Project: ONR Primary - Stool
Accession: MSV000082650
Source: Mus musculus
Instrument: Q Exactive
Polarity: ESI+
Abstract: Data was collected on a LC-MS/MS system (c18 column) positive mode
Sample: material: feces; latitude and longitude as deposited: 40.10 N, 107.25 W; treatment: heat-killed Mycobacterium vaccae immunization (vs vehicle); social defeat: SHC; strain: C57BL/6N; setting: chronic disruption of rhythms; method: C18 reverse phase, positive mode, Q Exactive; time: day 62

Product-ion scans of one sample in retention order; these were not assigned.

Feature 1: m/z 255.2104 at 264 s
81.0700 5
84.0813 6
84.8685 6
95.0861 6
105.0697 7
159.1174 6
173.1328 9
185.1334 7
199.1482 5
212.0275 5
228.0495 8
255.2112 100

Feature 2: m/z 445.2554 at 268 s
77.9841 7
118.0860 13
125.9234 6
127.1209 6
445.2555 100

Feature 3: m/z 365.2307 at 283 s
72.0811 5
198.8053 5
224.9728 6
345.2379 6
365.2304 100

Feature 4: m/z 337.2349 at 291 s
59.0097 3
81.0701 5
148.8632 3
183.1177 4
209.1327 22
223.1490 5
227.1440 6
241.1603 3
279.2115 4
319.2187 25
337.2325 100

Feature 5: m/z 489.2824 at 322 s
54.9703 4
116.9507 4
173.1330 6
187.1478 5
208.8602 5
428.4819 5
489.2825 100

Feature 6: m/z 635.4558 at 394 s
235.8462 4
243.0912 22
261.1028 6
319.1942 16
337.2052 100
338.2095 6
355.2159 69
510.1187 4

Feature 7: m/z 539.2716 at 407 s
51.9166 5
63.9750 5
73.0836 6
106.9964 6
109.0567 6
153.0159 6
198.9745 100
212.0722 6
220.8299 6
377.4364 6
447.2246 38
493.4485 7
539.2731 11

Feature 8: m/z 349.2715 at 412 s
65.0540 5
66.0727 5
118.9209 5
349.2719 100

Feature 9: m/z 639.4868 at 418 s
54.9169 2
96.0090 2
171.8977 2
314.0416 2
321.2097 40
339.2214 100
339.2618 4
340.2238 5
357.2314 62
375.2433 3
639.4850 4

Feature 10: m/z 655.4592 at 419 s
54.0482 2
115.0850 3
265.0938 3
335.1672 12
337.1826 100
355.1935 49
370.9202 3
374.3783 3

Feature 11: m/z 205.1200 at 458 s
72.9375 11
90.9477 2
113.9638 100
131.9744 40
154.9906 6
205.1222 20

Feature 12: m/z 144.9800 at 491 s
62.9295 18
103.9557 14
121.9662 100
144.9823 3
